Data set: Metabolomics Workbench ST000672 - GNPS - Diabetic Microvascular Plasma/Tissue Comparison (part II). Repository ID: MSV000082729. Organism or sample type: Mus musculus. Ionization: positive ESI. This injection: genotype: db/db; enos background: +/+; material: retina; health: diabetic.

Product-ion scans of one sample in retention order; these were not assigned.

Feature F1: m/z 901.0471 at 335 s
146.9813:2 513.2411:3 695.5020:5 717.4828:100 718.4876:27 841.4729:65 842.4792:24 901.0516:9

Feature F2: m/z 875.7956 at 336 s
184.0704:51 503.1885:28 504.1793:20 615.5353:14 623.4975:20 652.5434:16 690.6382:65 700.5383:21 850.5682:10 854.5677:95 855.5369:21 855.5740:100 856.5718:28 857.5617:7 857.6237:7 858.5585:33 872.5673:10 872.6000:28

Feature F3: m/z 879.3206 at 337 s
86.0980:3 125.0001:7 184.0728:100 185.0754:21 550.3265:2 568.3342:3 569.3388:2 876.7620:12

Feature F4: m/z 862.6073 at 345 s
184.0735:7 264.2664:21 282.2785:2 502.4966:8 520.5064:65 538.5173:11 677.5465:100 682.5620:4 721.5150:58 804.5460:57 844.6088:74

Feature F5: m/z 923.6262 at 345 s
533.4992:14 651.5302:21 695.4940:70 836.5184:100 865.5580:3 923.6275:88

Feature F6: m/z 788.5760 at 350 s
603.5325:39 647.5002:100

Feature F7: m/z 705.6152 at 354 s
125.0003:4 184.0737:100 185.0768:39 186.0782:18 687.5668:6 703.3284:3

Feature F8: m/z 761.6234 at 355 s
184.0735:35 703.5728:100

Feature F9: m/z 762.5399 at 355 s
184.0735:6 577.5175:4 621.4858:100 704.5699:18

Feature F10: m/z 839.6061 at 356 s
653.5466:2 654.5517:20 697.5172:12 698.5191:100 781.5538:2

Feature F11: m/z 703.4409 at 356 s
86.0982:3 125.0007:9 184.0735:100 685.5622:14 701.3305:8

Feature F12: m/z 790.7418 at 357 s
184.0730:7 369.3499:24 404.3879:7 605.5410:6 647.5001:6 648.5043:9 649.5085:100 703.5718:11 732.5497:7

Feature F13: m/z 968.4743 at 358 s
100.1138:2 184.0721:3 633.2207:1 652.5364:1 671.4940:7 673.5159:24 812.5214:4 814.5366:16 869.3634:27 880.5862:2 881.5565:3 881.5851:1 908.5815:1 950.5464:1 950.6077:4 950.6417:6 951.6108:1 968.4695:100

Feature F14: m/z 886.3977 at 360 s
633.2124:3 673.2437:2 745.5139:2 751.2915:6 791.3231:3 869.3685:100 886.3925:10

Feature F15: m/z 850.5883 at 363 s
184.0735:10 524.3710:1 649.5211:1 651.5296:2 665.5466:11 763.4503:1 790.5439:1 832.5828:6 833.5801:1 847.9009:1 850.5876:100

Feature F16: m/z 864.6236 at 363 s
184.0728:6 385.2729:3 679.5609:4 723.5310:100 806.5669:52

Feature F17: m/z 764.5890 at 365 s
184.0734:4 339.2894:4 579.5328:15 623.5003:100 706.5347:16

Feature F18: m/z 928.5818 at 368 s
184.0746:1 625.5269:1 651.5347:1 723.5255:1 745.5101:12 869.5065:11 906.6028:1 911.5222:1 911.5859:1 928.5793:100

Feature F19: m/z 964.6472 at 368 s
184.0739:7 651.5342:2 779.6027:14 806.5507:3 865.5558:6 904.5302:5 906.5975:100 946.6691:2 964.6384:58

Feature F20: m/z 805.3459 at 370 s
184.0729:100 185.0762:12 368.1966:7 621.4877:7 622.4949:11 623.5076:19 624.5061:8 651.5569:6 663.5336:7 664.5242:18 717.5853:7 746.4664:8 746.4873:11 759.4346:23 760.4244:16 782.5692:21 788.5635:8 802.4648:8

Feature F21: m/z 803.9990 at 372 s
184.0733:69 185.0759:8 368.1912:6 621.4820:6 623.5012:19 628.5206:7 662.4882:4 662.5219:56 663.5182:14 745.4913:8 759.4074:4 760.4304:12 761.4227:7 782.5656:98 783.5699:100 784.4952:5 784.5741:55 802.4472:9

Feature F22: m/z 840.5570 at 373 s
655.5629:97 699.5315:68 782.5620:6 840.5590:100

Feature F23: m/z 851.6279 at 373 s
184.0729:9 623.4991:100 656.5671:4 666.5525:3 764.5192:98

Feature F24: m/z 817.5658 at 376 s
184.0728:18 623.4963:2 631.5664:2 632.5616:7 645.4824:4 675.5244:5 676.5322:100 734.5569:2 758.5707:5 759.5695:58 769.4760:4 782.5646:4 783.5790:3 784.5768:5 800.5754:2 806.5641:29 807.5688:3 809.5801:3

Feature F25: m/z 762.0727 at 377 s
86.0962:3 124.9994:3 184.0722:100 185.0754:36 186.0785:23 577.5366:4 621.4900:6 623.4769:5 623.5068:3 718.5953:5 732.5769:5 740.5633:4 741.5227:3 745.4731:4

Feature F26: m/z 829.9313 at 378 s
184.0719:19 601.4978:6 621.4830:6 624.4981:17 645.4868:11 646.4877:89 770.4789:100 784.5662:8 795.5239:7 800.0187:6 805.5341:12 807.5686:16 808.5518:7 808.5682:11 808.5817:7 809.5720:13 809.6107:10 810.5779:12

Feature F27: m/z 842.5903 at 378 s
655.5615:3 656.5649:5 657.5679:24 699.5258:8 700.5351:15 701.5372:100 783.5692:2 784.5735:15

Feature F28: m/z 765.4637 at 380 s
580.5363:8 623.5008:13 624.5032:100

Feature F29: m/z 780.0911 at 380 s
146.9824:5 184.0734:76 185.0736:9 441.2408:6 575.4974:13 597.4841:49 624.5036:32 625.5164:13 638.5240:7 639.5260:6 721.4764:77 721.5453:7 733.5528:7 754.5302:6 758.5646:70 759.5706:100 760.5718:51 778.0714:7

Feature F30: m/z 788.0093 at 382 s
125.0016:9 184.0739:100 185.0753:37 186.0779:40 187.0761:7 603.5314:49 624.5352:8 646.5084:16 647.4822:41 649.5165:12 721.5359:7 729.5499:7 744.4645:11 758.5675:39 768.5558:9 782.5880:11 783.5636:9 783.6011:7

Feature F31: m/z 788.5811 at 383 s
184.0728:100 185.0723:4 603.5298:75 605.5424:6 625.5104:5 647.4996:82 649.5110:4 729.4916:4 745.4777:22 786.0729:5 786.1196:4

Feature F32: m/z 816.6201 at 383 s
184.0732:13 631.5615:6 675.5320:100 758.5667:92

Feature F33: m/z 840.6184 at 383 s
184.0733:6 655.5636:100 699.5323:46 782.5669:48

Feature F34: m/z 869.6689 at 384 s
184.0727:9 726.5504:15 727.5510:17 728.5569:100 782.5632:78 810.5734:3 811.5865:9

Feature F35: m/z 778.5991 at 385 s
184.0734:12 623.5002:3 637.5162:100 720.5515:23

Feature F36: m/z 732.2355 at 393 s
125.0002:4 184.0732:100 185.0759:17 714.5947:5 730.2662:4

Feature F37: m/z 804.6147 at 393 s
184.0729:21 414.2689:2 619.5641:5 621.4855:11 663.5321:36 717.5630:7 745.4752:11 746.5664:100

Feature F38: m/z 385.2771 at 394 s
79.0576:4 95.0879:9 118.9195:4 162.9457:17 162.9575:8 184.0744:4 222.0232:2 240.0349:4 264.2654:18 264.2746:2 289.9372:9 368.3848:13 376.2681:36 385.2779:100

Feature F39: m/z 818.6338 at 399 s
184.0731:81 677.5463:78 731.6036:9 734.5676:10 735.5703:61 760.5813:100 815.9865:3

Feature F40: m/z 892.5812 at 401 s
184.0734:11 386.2773:2 636.5358:2 637.5468:2 734.5660:5 751.5638:52 761.5671:2 778.5621:4 793.5527:4 832.5377:9 832.5768:3 834.5997:100

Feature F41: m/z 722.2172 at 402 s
170.0556:9 184.0739:100 185.0801:55 186.0746:3 186.0852:10 359.2668:22 362.2453:27 364.2642:45 551.5070:61 553.4775:6 553.5093:52 580.4964:28 580.5285:23 581.4980:53 581.5304:17 692.5206:52 705.4727:13

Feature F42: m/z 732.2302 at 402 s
124.9997:3 184.0729:100 185.0761:10 714.5955:3 730.2668:2

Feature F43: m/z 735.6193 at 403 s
86.0982:5 125.0002:12 166.0627:3 184.0729:100 184.8572:6 184.9627:6 185.0749:41 479.3315:4 496.3389:4 497.3410:6 552.5037:3 733.2248:17

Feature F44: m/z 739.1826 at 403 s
125.0002:6 184.0729:100 185.0765:57 186.0779:69 187.0806:23 188.0816:5 362.2781:4 552.4943:5 584.5068:10 598.5103:3 624.4954:5 724.5260:5 725.5450:3 726.5499:3 734.5635:6 735.5679:34 736.5881:4 737.2106:4

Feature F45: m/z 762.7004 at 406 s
86.0978:3 124.9999:8 184.0725:100 185.0753:55 186.0770:31 760.1562:14

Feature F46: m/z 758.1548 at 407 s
124.9994:3 184.0730:100 185.0770:3 734.5726:4 756.5461:4

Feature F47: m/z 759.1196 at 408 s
124.9994:4 184.0733:100 185.0752:9 599.5015:2 734.5668:10 735.5690:10 756.5497:13 757.5521:12

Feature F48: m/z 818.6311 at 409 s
184.0731:15 633.5795:5 677.5486:36 760.5829:100

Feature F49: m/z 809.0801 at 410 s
184.0733:100 185.0770:9 504.3496:9 599.4964:7 600.5096:6 673.5186:10 674.5045:15 674.5356:5 723.4855:5 724.4929:8 760.5840:88 761.5840:43 761.6248:5 782.5667:72 783.5681:37 797.5101:21 798.5181:10 809.0823:33

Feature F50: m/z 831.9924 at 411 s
179.9811:13 184.0747:39 367.1895:16 368.1923:12 744.5529:13 786.6077:10 788.4772:27 810.5977:60 810.6155:10 811.5887:100 811.6316:23 812.6144:51

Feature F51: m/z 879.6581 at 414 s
184.0718:7 651.5314:83 792.5479:100 879.6520:41

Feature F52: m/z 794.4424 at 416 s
651.5323:12 652.5369:26 653.5400:100

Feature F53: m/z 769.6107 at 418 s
203.1798:2 331.2831:2 341.3051:16 342.3088:15 626.5354:3 627.5327:29 628.5356:100 630.1765:2 767.0991:2

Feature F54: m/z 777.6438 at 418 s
184.0738:78 364.2617:28 365.2632:17 385.2744:80 386.2772:100 387.2879:4 392.2928:55 393.2954:42 413.3043:39 414.3085:64 509.2846:6 627.5313:14 628.5367:16 635.5435:7 636.5414:89 759.5497:10 768.5547:13 769.5570:13

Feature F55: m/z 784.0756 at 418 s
146.9812:7 184.0747:100 185.0803:7 459.2274:4 577.5243:5 578.5251:12 600.5077:28 627.5263:9 628.5296:8 724.4967:18 734.5632:15 735.6133:4 756.5510:20 757.5445:15 760.5769:6 763.4722:17 764.4487:7 782.0677:7

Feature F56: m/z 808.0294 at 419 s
184.0734:100 185.0770:22 625.5144:9 651.5469:8 652.5400:53 666.5489:14 666.5673:7 749.5126:5 761.5851:12 762.5997:5 773.4672:3 782.5670:8 783.5580:5 786.5762:8 786.6083:26 787.6016:71 788.5751:6 788.6055:14

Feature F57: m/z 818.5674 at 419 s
184.0735:12 633.5787:6 677.5498:73 760.5847:71 818.5771:100

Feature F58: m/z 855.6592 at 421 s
184.0732:12 185.0733:3 341.3071:7 627.5330:90 768.5498:100 797.5878:3 810.6008:18

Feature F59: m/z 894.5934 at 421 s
184.0731:8 753.5789:11 811.5991:5 835.6053:5 836.6087:100

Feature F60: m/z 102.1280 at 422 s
58.0678:3 59.9025:2 60.0479:68 60.0849:33 74.1007:2 102.1297:100
